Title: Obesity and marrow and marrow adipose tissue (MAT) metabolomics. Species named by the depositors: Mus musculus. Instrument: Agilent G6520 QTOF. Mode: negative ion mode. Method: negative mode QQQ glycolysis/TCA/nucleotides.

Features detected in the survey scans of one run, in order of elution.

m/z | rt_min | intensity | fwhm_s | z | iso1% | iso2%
172.958 | 13.19 | 2.8e3 | 104 | - | - | -
336.812 | 13.21 | 4.9e3 | 109 | - | - | -
409.240 | 13.21 | 4.6e3 | 10 | 1 | 24 | -
280.846 | 13.21 | 3.8e3 | 105 | - | - | -
326.853 | 13.24 | 4.8e3 | 106 | - | - | -
458.752 | 13.24 | 3.4e3 | 105 | - | - | -
474.725 | 13.24 | 2.9e3 | 34 | - | - | -
402.789 | 13.27 | 2.2e3 | 30 | - | - | -
654.625 | 13.27 | 1.8e3 | 20 | - | - | -
580.691 | 13.29 | 2.4e3 | 69 | - | - | -
412.742 | 13.29 | 2.0e3 | 41 | - | - | -
464.772 | 13.29 | 1.9e3 | 27 | - | - | -
524.726 | 13.31 | 1.6e3 | 40 | - | - | -
272.830 | 13.32 | 3.4e3 | 67 | - | - | -
286.916 | 13.32 | 2.9e3 | 42 | - | - | -
498.750 | 13.32 | 1.8e3 | 33 | - | - | -
484.767 | 13.32 | 1.6e3 | 13 | - | - | -
640.651 | 13.32 | 1.6e3 | 12 | - | - | -
352.851 | 13.32 | 1.6e3 | 7 | - | - | -
558.697 | 13.32 | 1.6e3 | 8 | - | - | -
482.774 | 13.32 | 1.6e3 | 5 | - | - | -
338.806 | 13.34 | 3.0e3 | 82 | - | - | -
564.710 | 13.34 | 2.0e3 | 43 | - | - | -
360.838 | 13.34 | 1.9e3 | 20 | - | - | -
506.751 | 13.34 | 1.9e3 | 19 | - | - | -
638.653 | 13.34 | 1.8e3 | 48 | - | - | -
432.808 | 13.34 | 1.7e3 | 11 | - | - | -
548.739 | 13.34 | 1.7e3 | 16 | - | - | -
222.935 | 13.34 | 1.6e3 | 15 | - | - | -
247.042 | 13.34 | 1.6e3 | 28 | - | - | -
214.869 | 13.36 | 3.6e3 | 120 | - | - | -
262.952 | 13.36 | 2.6e3 | 77 | - | - | -
378.804 | 13.36 | 2.1e3 | 22 | - | - | -
217.031 | 13.36 | 2.0e3 | 4 | - | - | -
396.766 | 13.36 | 1.9e3 | 61 | - | - | -
620.684 | 13.36 | 1.8e3 | 43 | - | - | -
452.733 | 13.36 | 1.8e3 | 12 | - | - | -
246.983 | 13.36 | 1.7e3 | 6 | - | - | -
318.850 | 13.37 | 4.4e3 | 28 | - | - | -
302.885 | 13.37 | 3.4e3 | 14 | - | - | -
